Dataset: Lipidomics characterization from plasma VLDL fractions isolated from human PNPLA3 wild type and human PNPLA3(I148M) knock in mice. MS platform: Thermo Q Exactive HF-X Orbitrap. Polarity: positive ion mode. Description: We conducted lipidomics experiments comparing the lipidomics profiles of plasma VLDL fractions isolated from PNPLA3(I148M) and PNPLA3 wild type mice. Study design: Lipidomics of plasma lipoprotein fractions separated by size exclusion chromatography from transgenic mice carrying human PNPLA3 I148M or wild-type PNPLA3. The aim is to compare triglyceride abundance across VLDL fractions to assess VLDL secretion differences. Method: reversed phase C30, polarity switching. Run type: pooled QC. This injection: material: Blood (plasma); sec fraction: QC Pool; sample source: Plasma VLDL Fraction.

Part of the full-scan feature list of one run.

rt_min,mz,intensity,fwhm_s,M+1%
1.01,241.083,5.5e6,6,9
1.01,261.131,3.5e6,6,10
1.01,202.180,2.7e6,5,13
1.01,226.084,2.0e6,6,10
1.01,222.053,1.5e6,6,-
1.01,225.063,1.3e6,5,-
1.02,217.105,1.4e7,6,8
1.02,203.008,3.7e6,7,6
1.02,239.149,1.6e6,14,10
1.04,244.034,4.2e6,7,7
1.08,215.125,1.7e7,10,11
1.08,213.110,1.4e6,9,8
1.10,243.120,1.2e6,9,8
1.16,273.167,1.1e7,9,13
1.16,229.141,6.0e6,10,10
1.16,257.136,4.8e6,9,11
1.18,331.209,5.0e6,8,17
1.18,309.227,3.2e6,9,14
1.18,233.078,1.7e6,11,13
1.18,271.151,1.6e6,14,10
1.18,315.178,1.2e6,9,13
1.19,299.110,2.8e7,9,14
1.19,261.110,9.4e6,10,14
1.19,277.128,5.4e6,9,14
1.19,251.185,5.2e6,10,13
1.19,207.159,4.7e6,9,9
1.19,294.154,3.6e6,10,10
1.19,384.295,3.2e6,10,20
1.19,224.186,2.8e6,9,9
1.19,389.251,2.3e6,10,21
1.19,326.253,2.0e6,10,-
1.19,287.183,1.8e6,10,-
1.19,367.269,1.4e6,8,-
1.19,235.154,1.1e6,9,-
1.21,322.186,2.2e6,9,13
1.21,265.201,1.7e6,10,16
1.21,282.227,1.2e6,10,15
1.22,442.337,3.6e6,10,24
1.22,340.269,1.7e6,9,15
1.24,398.311,1.6e6,9,21
1.27,500.379,3.0e6,9,30
1.27,228.196,1.9e6,12,13
1.32,558.421,2.0e6,11,32
1.32,340.248,1.1e6,11,-
1.33,317.136,1.4e6,12,17
1.34,313.097,2.2e6,7,25
1.34,456.353,1.4e6,12,23
1.39,225.196,1.4e6,6,16
1.39,249.206,1.1e6,7,14
1.41,244.206,1.1e7,5,19
1.41,616.463,1.4e6,10,31
1.42,337.104,8.3e6,9,20
1.42,332.149,2.2e6,10,19
1.42,368.301,1.3e6,9,21
1.53,426.342,1.2e6,10,23
1.59,230.248,1.1e6,11,17
1.62,403.389,1.1e6,9,26
1.63,306.264,2.5e6,8,18
1.78,365.136,9.4e6,10,22
1.78,360.180,3.5e6,10,23
1.78,343.154,2.3e6,10,22
1.80,388.212,1.3e6,10,24
1.89,267.172,4.8e6,9,15
1.92,242.035,1.5e6,4,-
2.01,279.159,3.9e6,9,16
2.01,301.141,1.1e6,8,19
2.11,389.112,1.6e6,11,32
2.11,297.082,1.1e6,11,-
2.13,431.421,1.4e7,9,29
2.13,223.064,1.1e6,11,-
2.28,457.436,1.2e7,14,30
2.29,568.340,2.2e6,12,33
2.44,544.340,3.8e6,12,31
2.52,520.340,8.5e6,11,28
2.77,330.336,1.2e6,7,20
3.01,480.157,1.9e7,12,41
3.01,463.131,1.2e7,12,42
3.01,371.101,1.1e7,12,28
3.01,297.082,9.3e6,12,-
3.01,485.112,8.6e6,12,39
3.01,223.064,8.2e6,12,2
3.01,445.120,3.8e6,12,37
3.01,341.108,3.6e6,12,22
3.01,501.086,2.4e6,13,37
3.01,298.081,1.7e6,12,-
3.01,508.189,1.5e6,13,43
3.01,355.070,1.5e6,12,23
3.01,209.102,1.4e6,13,5
3.01,299.062,1.3e6,12,-
3.01,338.109,1.3e6,13,23
3.01,299.079,1.3e6,12,13
3.01,264.090,1.3e6,11,-
3.01,322.077,1.1e6,12,25
3.07,459.452,1.1e7,9,29
3.19,496.340,5.5e7,10,27
3.36,464.358,2.0e6,11,29
3.38,529.400,3.3e7,10,29
3.38,528.393,2.1e6,11,-
3.42,522.356,9.1e6,12,29
3.53,487.353,1.9e6,10,25
3.62,500.395,1.3e6,8,33
3.65,456.368,1.6e6,9,30
3.70,412.342,1.2e6,9,26
3.90,636.424,1.9e6,21,36
4.30,284.295,1.4e6,155,20
4.36,559.131,2.2e7,12,44
4.36,355.070,8.9e6,11,26
4.36,415.127,7.9e6,11,32
4.36,575.105,7.1e6,12,49
4.36,341.108,2.6e6,9,18
4.36,297.082,2.4e6,11,-
4.36,224.062,1.5e6,9,14
4.36,225.043,1.4e6,10,-
4.36,373.080,1.3e6,9,21
4.36,283.121,1.3e6,9,-
4.38,554.176,1.1e8,11,51
4.38,371.101,5.9e7,11,30
4.38,223.064,1.1e7,10,-
4.38,582.207,5.0e6,9,53
4.38,537.150,4.8e6,11,51
4.38,581.187,3.9e6,9,37
4.38,519.139,3.0e6,11,52
4.38,445.120,2.9e6,11,41
4.38,264.090,1.5e6,11,-
4.38,225.060,1.2e6,10,-
4.53,524.371,2.6e6,12,28
4.81,584.474,1.2e6,21,33
4.89,540.447,1.2e6,22,32
4.96,524.371,3.1e7,11,30
4.98,496.421,1.1e6,15,31
5.65,382.441,1.8e6,86,-
6.12,655.206,7.5e6,9,40
6.12,656.227,2.9e6,9,58
6.12,341.109,2.0e6,10,24
6.12,611.168,1.8e6,10,55
6.14,628.195,1.8e8,11,59
6.14,371.101,2.7e7,11,28
6.14,633.150,2.3e7,11,53
6.14,649.124,1.1e7,12,52
6.14,445.120,9.1e6,9,38
6.14,355.070,6.8e6,8,30
6.14,223.064,6.5e6,11,-
6.14,415.127,6.5e6,11,31
6.14,593.158,2.1e6,8,43
6.14,699.232,2.0e6,9,60
6.14,429.089,1.5e6,10,46
6.14,297.082,1.4e6,11,23
6.14,225.043,1.3e6,11,-
6.14,373.080,1.2e6,8,32
6.24,228.196,1.6e6,493,16
6.47,284.295,2.3e6,10,19
6.54,556.172,3.4e6,7,48
6.84,391.284,3.0e6,10,27
6.84,413.266,2.2e6,9,28
6.94,570.458,1.4e6,227,-
6.96,538.145,3.1e7,6,49
6.96,521.118,1.2e7,6,49
6.96,223.064,1.3e6,6,-
6.97,341.108,1.7e6,6,21
6.97,393.298,1.2e6,6,25
7.12,606.262,2.4e6,6,49
7.36,718.646,1.1e6,42,47
7.37,701.620,1.5e7,45,49
7.39,612.164,2.1e6,6,61
7.40,223.063,3.0e6,7,-
7.40,429.089,2.9e6,6,43
7.40,297.082,1.5e6,6,20
7.40,745.261,1.4e6,6,75
7.40,651.146,1.2e6,7,-
7.42,702.214,2.7e8,7,68
7.42,707.169,2.7e7,9,64
7.42,729.224,1.5e7,7,59
7.42,371.101,1.0e7,6,27
7.42,723.143,9.7e6,10,62
7.42,445.120,8.8e6,7,41
7.42,773.251,5.9e6,7,73
7.42,415.127,4.4e6,7,29
7.42,355.069,3.4e6,7,28
7.42,341.108,2.8e6,7,21
7.42,667.176,2.7e6,6,61
7.42,489.146,1.9e6,7,38
7.42,225.043,1.2e6,5,-
7.44,600.161,2.0e6,6,50
7.47,681.651,6.7e6,43,50
7.65,703.631,5.0e6,106,-
7.70,580.192,2.5e6,7,47
7.70,704.635,1.9e6,104,-
7.80,630.191,5.0e6,7,55
7.80,598.148,1.2e6,9,55
8.05,594.208,3.1e6,12,55
8.17,552.197,4.2e6,6,44
8.17,371.101,1.2e6,11,27
8.26,612.164,7.5e7,8,59
8.26,595.137,2.7e6,7,-
8.26,341.108,1.8e6,14,22
8.26,596.138,1.7e6,5,-
8.26,415.127,1.3e6,14,29
8.26,597.136,1.1e6,7,34
8.30,744.226,1.1e6,12,63
8.42,723.601,8.5e6,13,50
